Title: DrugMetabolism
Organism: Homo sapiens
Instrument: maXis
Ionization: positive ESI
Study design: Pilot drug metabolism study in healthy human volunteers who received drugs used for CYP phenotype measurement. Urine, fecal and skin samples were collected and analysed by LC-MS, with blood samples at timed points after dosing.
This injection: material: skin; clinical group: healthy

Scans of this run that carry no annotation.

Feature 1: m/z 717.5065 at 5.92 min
{"peaks": [[81.025, 24], [99.077, 23], [117.087, 76], [157.101, 64], [175.134, 55], [186.122, 100], [206.138, 26], [215.144, 40], [244.167, 58], [273.185, 54], [302.205, 30], [389.257, 28], [447.294, 75], [505.335, 39], [563.385, 24], [621.415, 33], [679.448, 21], [715.523, 41]]}

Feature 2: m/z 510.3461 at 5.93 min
{"peaks": [[89.055, 1], [133.084, 1], [166.089, 1], [177.109, 1], [373.217, 1], [373.713, 1], [427.338, 3], [428.344, 2], [510.347, 100]]}

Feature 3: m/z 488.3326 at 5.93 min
{"peaks": [[89.054, 2], [113.128, 1], [124.079, 1], [133.083, 4], [146.090, 1], [155.098, 2], [166.087, 1], [173.073, 1], [177.110, 1], [188.101, 1], [195.119, 1], [199.127, 1], [221.133, 1], [265.166, 1], [351.195, 1], [405.358, 1], [411.365, 2], [488.333, 100]]}

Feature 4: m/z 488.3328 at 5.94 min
{"peaks": [[133.081, 1], [151.095, 1], [173.076, 1], [177.110, 2], [188.102, 1], [195.110, 1], [221.135, 1], [292.144, 1], [351.701, 1], [362.235, 1], [405.197, 1], [405.361, 3], [406.366, 2], [451.707, 1], [477.342, 1], [477.858, 1], [485.285, 1], [488.332, 100]]}

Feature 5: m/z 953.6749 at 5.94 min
{"peaks": [[177.118, 1], [949.728, 2], [950.619, 1], [950.715, 1], [951.685, 1], [951.723, 1], [953.674, 100]]}

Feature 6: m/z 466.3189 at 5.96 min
{"peaks": [[89.056, 2], [127.075, 1], [151.149, 2], [188.096, 3], [210.123, 2], [221.133, 2], [229.142, 1], [234.207, 2], [255.084, 1], [352.273, 2], [360.163, 4], [383.312, 1], [406.298, 1], [410.364, 1], [410.395, 1], [427.226, 1], [463.301, 2], [466.321, 100]]}

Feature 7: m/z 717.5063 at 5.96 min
{"peaks": [[99.076, 38], [115.073, 68], [117.086, 72], [157.104, 55], [175.129, 72], [186.122, 87], [206.137, 53], [215.144, 61], [244.168, 65], [272.176, 41], [273.186, 100], [302.206, 48], [389.251, 53], [447.291, 59], [503.315, 37], [713.975, 37], [714.474, 59], [715.529, 50]]}

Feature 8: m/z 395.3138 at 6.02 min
{"peaks": [[81.064, 1], [95.082, 1], [131.083, 1], [133.098, 2], [145.099, 3], [147.115, 1], [157.099, 1], [159.114, 3], [161.131, 1], [173.131, 1], [187.149, 1], [201.159, 1], [213.164, 1], [227.179, 1], [241.196, 1], [255.208, 1], [275.273, 1], [395.314, 100]]}

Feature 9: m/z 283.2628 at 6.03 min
{"peaks": [[81.074, 11], [85.098, 8], [115.958, 5], [125.125, 7], [133.083, 7], [150.133, 8], [163.082, 9], [200.973, 6], [202.860, 6], [220.871, 14], [242.015, 6], [259.894, 14], [261.890, 12], [265.188, 12], [279.257, 8], [279.904, 10], [281.148, 7], [283.263, 100]]}

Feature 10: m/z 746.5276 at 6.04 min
{"peaks": [[81.026, 29], [101.092, 26], [115.071, 30], [117.088, 80], [157.103, 46], [175.130, 70], [186.123, 100], [215.142, 77], [233.171, 37], [244.169, 38], [273.186, 53], [302.213, 29], [389.250, 66], [447.292, 36], [505.334, 40], [621.419, 34], [737.505, 28], [744.847, 73]]}

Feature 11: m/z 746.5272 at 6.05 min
{"peaks": [[81.026, 31], [99.076, 29], [117.086, 46], [157.103, 29], [175.128, 43], [186.124, 100], [215.146, 63], [233.173, 27], [244.165, 61], [272.179, 25], [273.190, 62], [302.208, 36], [389.255, 37], [447.292, 58], [505.332, 54], [563.378, 50], [621.425, 25], [679.459, 27]]}

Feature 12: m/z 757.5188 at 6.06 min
{"peaks": [[175.132, 1], [186.121, 2], [303.156, 1], [337.101, 1], [338.112, 1], [378.189, 1], [389.247, 1], [445.237, 2], [447.288, 1], [501.299, 1], [591.466, 1], [679.468, 1], [747.045, 1], [754.526, 1], [755.041, 1], [755.464, 1], [755.544, 2], [757.517, 100]]}

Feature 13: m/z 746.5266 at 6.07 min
{"peaks": [[81.027, 30], [117.088, 71], [157.100, 33], [157.121, 34], [175.131, 50], [185.113, 34], [186.123, 100], [215.145, 67], [244.165, 75], [273.186, 78], [302.711, 25], [331.223, 37], [389.250, 47], [447.286, 30], [505.333, 56], [563.374, 28], [621.421, 36], [744.843, 43]]}

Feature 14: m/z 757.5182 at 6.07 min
{"peaks": [[117.087, 2], [175.130, 1], [186.119, 3], [206.138, 2], [215.170, 1], [233.176, 1], [273.186, 1], [367.066, 1], [389.251, 1], [447.297, 1], [619.391, 1], [642.047, 1], [684.776, 1], [746.525, 1], [755.039, 3], [755.540, 4], [755.628, 1], [757.519, 100]]}

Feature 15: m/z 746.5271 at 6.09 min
{"peaks": [[81.028, 34], [99.076, 35], [117.087, 68], [157.101, 80], [175.132, 45], [186.122, 100], [215.144, 88], [233.175, 45], [244.164, 73], [273.184, 72], [302.208, 43], [389.250, 48], [447.294, 47], [505.337, 46], [563.374, 42], [621.415, 53], [742.997, 37], [744.847, 43]]}

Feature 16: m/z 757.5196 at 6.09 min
{"peaks": [[99.073, 1], [117.085, 1], [175.133, 2], [186.119, 1], [215.139, 1], [215.162, 1], [235.159, 1], [291.217, 1], [337.111, 1], [441.193, 1], [505.340, 1], [619.399, 2], [737.489, 1], [754.619, 1], [755.040, 1], [755.545, 5], [756.007, 1], [757.518, 100]]}

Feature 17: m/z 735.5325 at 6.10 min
{"peaks": [[87.039, 30], [99.075, 22], [108.082, 52], [115.071, 54], [117.087, 73], [137.103, 40], [166.125, 17], [175.133, 100], [176.136, 16], [195.149, 23], [204.156, 38], [231.159, 17], [233.174, 61], [262.196, 20], [291.214, 37], [349.258, 23], [425.312, 14], [733.548, 15]]}

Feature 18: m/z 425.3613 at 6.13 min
{"peaks": [[109.094, 14], [133.099, 14], [149.091, 17], [173.135, 18], [175.108, 14], [180.983, 13], [211.146, 15], [231.218, 11], [251.132, 12], [267.186, 10], [285.222, 11], [311.194, 13], [345.672, 14], [367.180, 13], [393.354, 12], [411.364, 34], [423.366, 50], [425.359, 100]]}

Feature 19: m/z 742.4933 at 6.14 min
{"peaks": [[117.086, 10], [157.125, 13], [161.133, 8], [185.113, 11], [186.119, 16], [215.144, 11], [252.156, 8], [273.172, 9], [277.221, 10], [281.048, 10], [291.210, 10], [365.141, 9], [447.286, 14], [679.497, 9], [719.506, 10], [739.566, 35], [740.574, 21], [742.494, 100]]}

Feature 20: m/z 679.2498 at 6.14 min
{"peaks": [[172.094, 2], [239.107, 3], [335.271, 2], [337.104, 64], [338.108, 14], [351.044, 3], [365.137, 100], [366.138, 33], [366.181, 3], [383.324, 3], [387.240, 3], [411.356, 4], [447.302, 4], [632.157, 3], [675.476, 3], [676.358, 4], [676.469, 4], [677.492, 8]]}

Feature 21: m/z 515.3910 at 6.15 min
{"peaks": [[113.133, 7], [138.090, 11], [154.986, 7], [169.121, 10], [171.065, 8], [173.075, 9], [175.021, 10], [207.009, 7], [285.032, 7], [287.051, 8], [347.171, 9], [371.958, 7], [403.237, 10], [404.933, 7], [505.351, 7], [513.337, 10], [513.441, 14], [515.389, 100]]}

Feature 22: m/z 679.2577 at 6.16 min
{"peaks": [[213.999, 3], [247.832, 2], [255.155, 3], [261.101, 3], [289.098, 2], [337.105, 53], [337.150, 6], [338.110, 10], [365.136, 100], [366.140, 36], [367.143, 5], [505.334, 3], [553.389, 3], [555.365, 3], [584.392, 3], [676.469, 3], [677.454, 4], [677.496, 13]]}

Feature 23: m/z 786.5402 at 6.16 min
{"peaks": [[365.135, 62], [366.136, 14], [471.303, 13], [471.349, 9], [494.366, 7], [682.987, 8], [749.680, 8], [783.040, 8], [783.531, 19], [783.593, 29], [783.874, 40], [783.932, 11], [784.207, 23], [784.431, 8], [784.545, 15], [784.621, 11], [784.881, 7], [786.542, 100]]}

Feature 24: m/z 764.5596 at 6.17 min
{"peaks": [[99.076, 19], [101.091, 52], [108.080, 29], [117.087, 81], [137.104, 41], [157.124, 33], [166.125, 32], [175.130, 100], [204.151, 52], [233.174, 67], [262.198, 24], [291.216, 35], [320.240, 18], [365.134, 18], [425.318, 23], [483.347, 22], [761.523, 21], [761.564, 24]]}

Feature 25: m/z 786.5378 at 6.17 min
{"peaks": [[108.081, 4], [157.091, 4], [186.129, 4], [337.113, 4], [345.163, 4], [365.135, 15], [366.130, 6], [389.269, 6], [393.265, 4], [563.368, 4], [617.330, 6], [783.535, 17], [783.593, 9], [783.876, 22], [784.193, 10], [784.564, 5], [784.642, 4], [786.542, 100]]}

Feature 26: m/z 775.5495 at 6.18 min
{"peaks": [[99.076, 46], [115.073, 51], [117.090, 30], [175.134, 32], [186.123, 100], [206.138, 26], [215.145, 48], [243.160, 38], [244.166, 64], [273.187, 97], [302.204, 57], [331.226, 41], [337.100, 27], [360.253, 36], [505.339, 51], [563.372, 43], [621.414, 43], [737.494, 32]]}

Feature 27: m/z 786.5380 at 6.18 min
{"peaks": [[117.085, 2], [175.134, 3], [186.126, 3], [215.146, 4], [293.203, 2], [365.143, 4], [366.141, 3], [599.438, 2], [621.411, 2], [679.459, 3], [783.309, 3], [783.549, 5], [783.590, 5], [783.862, 9], [784.201, 8], [784.538, 2], [784.584, 3], [786.537, 100]]}

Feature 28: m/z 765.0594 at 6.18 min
{"peaks": [[99.076, 29], [101.093, 16], [108.081, 30], [115.071, 47], [117.088, 100], [133.085, 18], [137.104, 38], [157.121, 37], [166.126, 54], [175.132, 100], [195.147, 20], [204.154, 42], [215.159, 18], [224.167, 23], [233.172, 77], [262.195, 18], [320.235, 16], [763.553, 16]]}

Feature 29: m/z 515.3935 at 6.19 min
{"peaks": [[101.059, 11], [115.070, 17], [117.953, 8], [121.011, 8], [135.079, 7], [135.112, 9], [173.077, 18], [211.018, 7], [261.150, 15], [309.135, 9], [311.267, 8], [403.241, 12], [431.962, 8], [459.300, 7], [485.830, 9], [501.376, 8], [513.404, 10], [515.397, 100]]}

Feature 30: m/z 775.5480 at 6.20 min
{"peaks": [[99.073, 18], [101.092, 23], [117.087, 53], [157.100, 21], [175.130, 51], [186.121, 100], [215.144, 81], [233.173, 38], [244.166, 75], [273.187, 81], [302.207, 46], [302.706, 18], [331.222, 24], [389.259, 19], [505.340, 29], [563.374, 21], [621.418, 32], [679.460, 24]]}

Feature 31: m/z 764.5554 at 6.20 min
{"peaks": [[87.039, 23], [99.075, 22], [101.093, 16], [108.081, 32], [115.071, 28], [117.088, 63], [137.102, 26], [159.137, 18], [166.124, 17], [175.130, 100], [195.147, 23], [204.157, 23], [233.174, 82], [262.197, 33], [291.217, 38], [349.256, 19], [425.308, 17], [483.353, 19]]}

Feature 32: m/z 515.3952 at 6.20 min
{"peaks": [[165.087, 9], [173.073, 14], [181.078, 13], [217.132, 10], [223.009, 9], [233.220, 7], [237.138, 8], [261.133, 11], [263.126, 9], [265.010, 8], [281.150, 10], [291.211, 7], [347.154, 8], [395.294, 7], [459.301, 8], [495.438, 8], [513.230, 11], [515.392, 100]]}

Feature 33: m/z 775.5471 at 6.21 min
{"peaks": [[99.076, 36], [117.087, 60], [157.120, 37], [175.130, 56], [186.121, 100], [215.144, 90], [233.174, 32], [244.165, 78], [273.188, 72], [302.209, 49], [331.227, 31], [360.248, 25], [389.252, 29], [447.292, 41], [505.341, 36], [563.378, 26], [621.416, 30], [679.466, 31]]}

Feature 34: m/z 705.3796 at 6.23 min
{"peaks": [[117.087, 7], [175.133, 9], [186.978, 6], [203.112, 7], [221.137, 6], [281.054, 7], [325.233, 6], [337.103, 13], [355.066, 7], [365.134, 92], [366.143, 18], [515.457, 6], [585.431, 10], [619.033, 9], [703.146, 6], [703.373, 8], [703.528, 24], [705.388, 100]]}

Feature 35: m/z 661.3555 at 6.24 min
{"peaks": [[108.080, 7], [117.087, 11], [137.106, 4], [166.127, 9], [175.130, 11], [177.112, 4], [291.213, 3], [339.291, 6], [495.265, 3], [541.401, 4], [581.460, 10], [582.449, 4], [604.535, 4], [607.387, 4], [658.504, 3], [659.114, 4], [659.491, 7], [661.356, 100]]}

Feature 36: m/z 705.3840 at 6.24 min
{"peaks": [[133.083, 3], [137.105, 3], [298.938, 3], [299.294, 3], [365.136, 50], [366.137, 10], [373.128, 3], [387.250, 3], [407.270, 4], [408.764, 3], [517.260, 3], [663.350, 3], [701.477, 3], [702.555, 3], [703.356, 6], [703.453, 3], [703.535, 10], [705.383, 100]]}

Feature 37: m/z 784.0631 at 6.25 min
{"peaks": [[237.110, 29], [244.160, 49], [291.215, 33], [302.210, 54], [337.105, 27], [365.137, 58], [447.287, 37], [505.335, 28], [561.363, 45], [563.371, 49], [679.463, 28], [741.125, 32], [767.395, 30], [781.184, 34], [781.527, 43], [781.600, 47], [782.179, 62], [784.061, 100]]}

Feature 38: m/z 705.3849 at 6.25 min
{"peaks": [[99.114, 2], [115.073, 3], [117.085, 6], [133.079, 3], [204.151, 2], [219.138, 2], [255.175, 3], [337.108, 3], [365.138, 41], [366.137, 5], [413.256, 3], [585.433, 3], [603.751, 3], [625.497, 6], [702.498, 4], [703.456, 3], [703.535, 10], [705.387, 100]]}

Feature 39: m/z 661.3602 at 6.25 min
{"peaks": [[89.054, 6], [117.088, 9], [133.082, 5], [137.101, 4], [166.130, 4], [195.149, 6], [215.158, 4], [233.174, 7], [291.224, 4], [299.291, 4], [337.092, 4], [365.134, 5], [541.412, 8], [581.459, 11], [607.391, 4], [659.502, 7], [659.526, 7], [661.359, 100]]}

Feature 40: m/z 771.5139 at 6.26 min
{"peaks": [[117.087, 14], [157.102, 22], [175.128, 22], [186.123, 21], [215.143, 17], [233.171, 14], [235.159, 12], [244.166, 29], [273.187, 16], [302.207, 12], [309.235, 12], [331.220, 20], [447.290, 15], [563.374, 21], [679.461, 12], [769.553, 14], [769.674, 28], [771.515, 100]]}

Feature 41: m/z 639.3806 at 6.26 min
{"peaks": [[117.088, 3], [217.103, 3], [226.141, 3], [239.115, 3], [261.121, 3], [297.254, 3], [311.295, 3], [325.196, 9], [337.110, 12], [416.380, 4], [496.519, 4], [503.701, 5], [559.415, 100], [560.422, 44], [561.420, 8], [562.426, 5], [636.426, 9], [637.500, 7]]}

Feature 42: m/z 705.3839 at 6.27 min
{"peaks": [[175.132, 3], [177.108, 3], [215.143, 2], [229.066, 2], [299.292, 3], [365.137, 34], [366.143, 7], [367.116, 2], [409.285, 2], [513.300, 2], [625.492, 7], [626.476, 2], [701.509, 2], [702.560, 3], [702.638, 3], [703.468, 3], [703.506, 3], [705.384, 100]]}

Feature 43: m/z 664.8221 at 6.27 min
{"peaks": [[87.040, 12], [89.055, 15], [108.082, 9], [117.087, 36], [133.091, 9], [166.128, 11], [175.129, 21], [233.174, 30], [495.271, 9], [551.331, 8], [566.364, 8], [581.466, 19], [583.452, 8], [607.387, 17], [608.384, 11], [661.356, 100], [661.472, 12], [662.356, 41]]}

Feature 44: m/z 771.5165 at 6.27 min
{"peaks": [[99.077, 13], [115.069, 29], [117.088, 14], [137.103, 20], [175.132, 29], [215.145, 28], [233.176, 27], [389.256, 19], [411.363, 13], [679.451, 17], [680.477, 13], [691.503, 28], [692.498, 15], [737.507, 23], [768.570, 13], [769.584, 15], [769.674, 47], [771.515, 100]]}

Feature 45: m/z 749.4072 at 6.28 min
{"peaks": [[115.072, 3], [117.088, 7], [133.082, 2], [166.121, 3], [175.125, 3], [177.110, 4], [204.145, 3], [262.190, 3], [337.104, 4], [337.238, 3], [343.319, 3], [629.477, 3], [669.522, 4], [745.160, 4], [745.506, 18], [745.854, 7], [746.185, 6], [749.408, 100]]}

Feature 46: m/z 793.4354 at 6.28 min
{"peaks": [[117.069, 5], [117.089, 6], [135.079, 4], [175.131, 10], [216.174, 7], [233.173, 11], [264.182, 6], [291.182, 4], [315.228, 5], [365.144, 16], [477.859, 4], [713.551, 6], [745.512, 5], [787.183, 4], [789.514, 5], [789.550, 5], [790.572, 5], [793.438, 100]]}

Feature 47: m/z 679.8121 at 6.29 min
{"peaks": [[244.168, 5], [247.832, 3], [273.191, 2], [286.850, 3], [337.104, 48], [338.109, 12], [365.137, 100], [366.135, 26], [367.144, 4], [395.376, 2], [409.269, 4], [438.792, 3], [467.305, 4], [505.325, 4], [603.439, 28], [604.453, 8], [612.920, 3], [676.502, 2]]}

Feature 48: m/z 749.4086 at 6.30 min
{"peaks": [[87.036, 3], [89.057, 2], [117.088, 3], [166.124, 3], [175.130, 3], [183.117, 2], [195.151, 2], [337.100, 2], [629.458, 2], [663.483, 2], [669.512, 4], [744.608, 2], [745.508, 11], [745.769, 2], [745.855, 7], [746.186, 3], [746.518, 3], [749.410, 100]]}

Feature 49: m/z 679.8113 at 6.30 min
{"peaks": [[175.130, 3], [233.171, 4], [247.837, 3], [286.863, 4], [337.104, 32], [338.109, 13], [365.135, 100], [366.140, 18], [380.240, 5], [409.257, 3], [409.286, 3], [447.296, 4], [497.338, 4], [600.512, 3], [603.445, 21], [604.445, 8], [677.444, 4], [677.505, 3]]}

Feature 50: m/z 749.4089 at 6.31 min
{"peaks": [[117.087, 2], [118.097, 2], [133.085, 3], [175.130, 4], [186.123, 2], [204.145, 2], [240.010, 3], [408.212, 2], [410.248, 2], [416.273, 2], [629.460, 5], [669.511, 10], [670.512, 6], [745.514, 12], [745.847, 4], [746.185, 6], [747.536, 4], [749.407, 100]]}

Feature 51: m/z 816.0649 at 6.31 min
{"peaks": [[117.087, 11], [137.099, 9], [157.120, 10], [325.213, 8], [337.106, 15], [355.074, 10], [380.269, 9], [395.346, 9], [652.590, 13], [692.069, 10], [735.519, 67], [736.523, 19], [736.552, 17], [771.682, 8], [812.562, 10], [813.596, 18], [814.541, 27], [816.063, 100]]}

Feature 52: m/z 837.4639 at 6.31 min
{"peaks": [[101.089, 4], [177.108, 6], [215.143, 4], [217.101, 4], [243.166, 3], [264.183, 3], [302.210, 4], [339.111, 3], [371.245, 5], [463.311, 4], [583.391, 4], [612.927, 3], [706.976, 4], [737.504, 7], [738.520, 4], [757.567, 4], [758.589, 5], [837.462, 100]]}

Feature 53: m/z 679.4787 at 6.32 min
{"peaks": [[157.120, 4], [186.127, 5], [195.143, 4], [247.833, 6], [248.162, 7], [337.106, 56], [338.113, 9], [365.137, 100], [366.140, 26], [367.143, 5], [409.268, 7], [438.290, 5], [496.832, 4], [603.442, 13], [604.458, 4], [612.416, 4], [676.472, 7], [677.309, 4]]}

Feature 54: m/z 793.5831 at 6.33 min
{"peaks": [[101.089, 30], [115.075, 34], [117.087, 80], [137.106, 75], [166.127, 19], [173.116, 19], [175.131, 100], [195.147, 34], [204.159, 22], [233.175, 79], [234.185, 22], [271.174, 24], [291.214, 37], [349.256, 33], [599.447, 26], [673.487, 34], [692.499, 29], [791.565, 25]]}

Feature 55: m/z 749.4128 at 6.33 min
{"peaks": [[177.118, 4], [221.137, 3], [474.293, 3], [493.299, 3], [629.459, 3], [669.504, 4], [670.476, 3], [670.525, 4], [671.516, 3], [676.015, 3], [737.509, 3], [745.512, 22], [745.841, 5], [746.176, 7], [746.417, 4], [746.709, 3], [747.560, 4], [749.409, 100]]}

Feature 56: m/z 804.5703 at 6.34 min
{"peaks": [[99.076, 29], [115.071, 31], [117.086, 43], [157.118, 33], [159.136, 28], [175.132, 45], [186.123, 68], [215.148, 52], [233.177, 34], [244.165, 41], [273.185, 100], [331.229, 38], [389.251, 42], [389.779, 26], [447.292, 65], [505.330, 44], [563.388, 41], [737.503, 41]]}

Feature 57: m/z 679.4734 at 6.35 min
{"peaks": [[186.125, 8], [228.815, 4], [247.826, 6], [248.170, 4], [305.870, 5], [337.104, 62], [338.107, 15], [344.899, 4], [365.137, 100], [366.142, 29], [367.143, 4], [389.242, 4], [438.781, 4], [467.309, 6], [496.338, 5], [603.442, 8], [612.413, 4], [677.476, 4]]}

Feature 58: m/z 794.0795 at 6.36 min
{"peaks": [[87.037, 16], [99.074, 21], [101.091, 18], [108.083, 56], [115.074, 20], [117.088, 65], [137.105, 47], [157.120, 35], [166.127, 33], [175.130, 100], [204.155, 43], [224.169, 17], [233.175, 83], [262.197, 33], [291.219, 26], [320.240, 14], [349.258, 21], [599.434, 21]]}

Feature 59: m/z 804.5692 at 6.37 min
{"peaks": [[115.072, 24], [117.088, 62], [157.100, 33], [175.132, 37], [186.122, 77], [215.145, 100], [233.173, 26], [244.164, 89], [273.186, 68], [302.208, 47], [389.251, 37], [447.296, 48], [505.335, 38], [563.377, 23], [621.419, 27], [679.464, 24], [737.501, 23], [800.539, 27]]}

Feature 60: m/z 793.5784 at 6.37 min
{"peaks": [[99.076, 32], [101.092, 35], [108.081, 47], [115.072, 56], [117.088, 84], [118.091, 17], [137.104, 35], [157.123, 31], [166.126, 47], [175.132, 95], [195.148, 19], [204.154, 45], [233.174, 100], [262.193, 56], [291.217, 65], [367.267, 22], [425.310, 28], [483.357, 24]]}

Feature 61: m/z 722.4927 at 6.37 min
{"peaks": [[117.087, 7], [137.103, 3], [175.129, 6], [233.175, 5], [439.203, 17], [495.269, 32], [496.271, 7], [551.326, 34], [552.335, 7], [553.354, 3], [607.392, 48], [608.395, 16], [647.482, 3], [663.454, 100], [664.456, 53], [665.469, 6], [685.439, 25], [686.438, 10]]}

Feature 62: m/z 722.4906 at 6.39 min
{"peaks": [[115.070, 3], [117.088, 5], [175.132, 4], [383.142, 4], [439.200, 5], [495.267, 12], [496.269, 7], [551.328, 32], [552.334, 11], [607.393, 39], [608.393, 19], [609.399, 6], [663.455, 100], [664.457, 46], [665.451, 11], [666.468, 2], [685.438, 17], [686.441, 7]]}

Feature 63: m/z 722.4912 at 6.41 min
{"peaks": [[175.129, 3], [383.139, 3], [439.205, 11], [440.210, 4], [495.268, 16], [496.271, 8], [551.330, 33], [552.332, 14], [553.339, 3], [607.390, 41], [608.396, 18], [609.397, 3], [663.455, 100], [663.562, 3], [664.458, 44], [665.466, 9], [685.434, 19], [686.434, 6]]}

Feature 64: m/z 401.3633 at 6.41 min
{"peaks": [[117.955, 4], [163.074, 6], [199.069, 5], [278.086, 7], [311.294, 100], [312.294, 15], [347.993, 7], [352.675, 32], [353.182, 8], [353.676, 17], [354.178, 8], [355.679, 4], [361.191, 5], [368.984, 4], [374.695, 4], [378.001, 10], [399.222, 4], [399.311, 10]]}

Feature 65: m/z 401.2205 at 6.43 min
{"peaks": [[117.957, 19], [163.072, 21], [199.154, 11], [311.289, 20], [312.291, 13], [328.009, 14], [347.988, 14], [352.681, 100], [353.183, 41], [353.677, 23], [354.177, 13], [357.999, 20], [360.188, 18], [377.995, 36], [382.735, 12], [389.694, 11], [390.203, 15], [399.304, 30]]}

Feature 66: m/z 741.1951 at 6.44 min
{"peaks": [[225.038, 16], [239.100, 22], [299.060, 100], [300.059, 25], [301.051, 19], [355.071, 17], [359.025, 45], [361.027, 21], [415.040, 22], [417.031, 30], [429.088, 65], [430.093, 41], [503.107, 46], [504.103, 40], [505.115, 16], [663.452, 18], [664.455, 16], [739.524, 17]]}

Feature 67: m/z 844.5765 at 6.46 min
{"peaks": [[133.082, 10], [239.138, 11], [365.137, 10], [388.295, 15], [405.195, 11], [437.067, 10], [640.933, 13], [737.503, 11], [816.073, 10], [834.515, 11], [841.572, 26], [841.661, 18], [841.939, 13], [842.094, 13], [842.217, 13], [842.576, 18], [842.644, 16], [844.584, 100]]}

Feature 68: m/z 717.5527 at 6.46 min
{"peaks": [[123.040, 5], [123.075, 9], [161.102, 6], [175.131, 6], [247.831, 5], [269.000, 8], [383.150, 5], [439.206, 37], [495.271, 43], [551.329, 59], [552.396, 6], [607.396, 54], [608.405, 26], [663.456, 100], [664.451, 8], [714.544, 16], [715.501, 17], [717.545, 50]]}

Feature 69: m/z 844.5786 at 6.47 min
{"peaks": [[108.079, 8], [117.089, 10], [186.118, 7], [206.087, 6], [337.105, 13], [390.287, 8], [437.445, 8], [683.636, 7], [710.506, 7], [822.640, 6], [841.411, 6], [841.615, 10], [841.656, 16], [841.906, 14], [842.093, 6], [842.568, 13], [842.637, 13], [844.581, 100]]}

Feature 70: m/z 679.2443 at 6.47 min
{"peaks": [[197.120, 3], [244.165, 5], [305.847, 5], [337.105, 47], [338.113, 11], [365.135, 100], [366.141, 20], [386.226, 4], [409.272, 5], [458.299, 5], [467.309, 5], [503.323, 3], [525.351, 3], [563.372, 4], [607.383, 6], [632.422, 4], [663.457, 5], [677.519, 4]]}

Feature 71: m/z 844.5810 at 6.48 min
{"peaks": [[117.087, 3], [244.176, 4], [356.099, 3], [365.138, 4], [505.332, 3], [621.424, 3], [841.548, 6], [841.576, 6], [841.633, 5], [841.732, 4], [841.917, 4], [842.103, 6], [842.246, 3], [842.592, 15], [842.699, 5], [842.911, 3], [843.057, 7], [844.576, 100]]}

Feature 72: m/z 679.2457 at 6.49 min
{"peaks": [[186.120, 4], [199.174, 2], [215.145, 4], [337.103, 56], [338.106, 13], [339.112, 6], [365.136, 100], [366.139, 28], [367.154, 3], [368.286, 2], [380.248, 4], [409.271, 3], [438.816, 2], [553.865, 3], [621.409, 3], [663.472, 3], [677.437, 3], [677.482, 3]]}

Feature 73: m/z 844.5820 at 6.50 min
{"peaks": [[115.075, 2], [181.108, 3], [186.124, 3], [309.847, 2], [365.137, 2], [369.138, 2], [445.280, 3], [499.335, 2], [621.424, 2], [765.602, 3], [804.044, 2], [841.581, 4], [841.913, 2], [842.104, 4], [842.526, 3], [842.608, 6], [842.673, 2], [844.581, 100]]}

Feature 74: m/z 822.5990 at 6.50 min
{"peaks": [[101.093, 25], [108.080, 32], [115.073, 51], [117.087, 68], [157.125, 43], [166.126, 22], [175.132, 90], [195.144, 20], [224.172, 22], [233.175, 100], [262.199, 28], [291.215, 79], [320.237, 30], [320.742, 19], [367.274, 21], [407.301, 19], [425.316, 22], [819.579, 24]]}
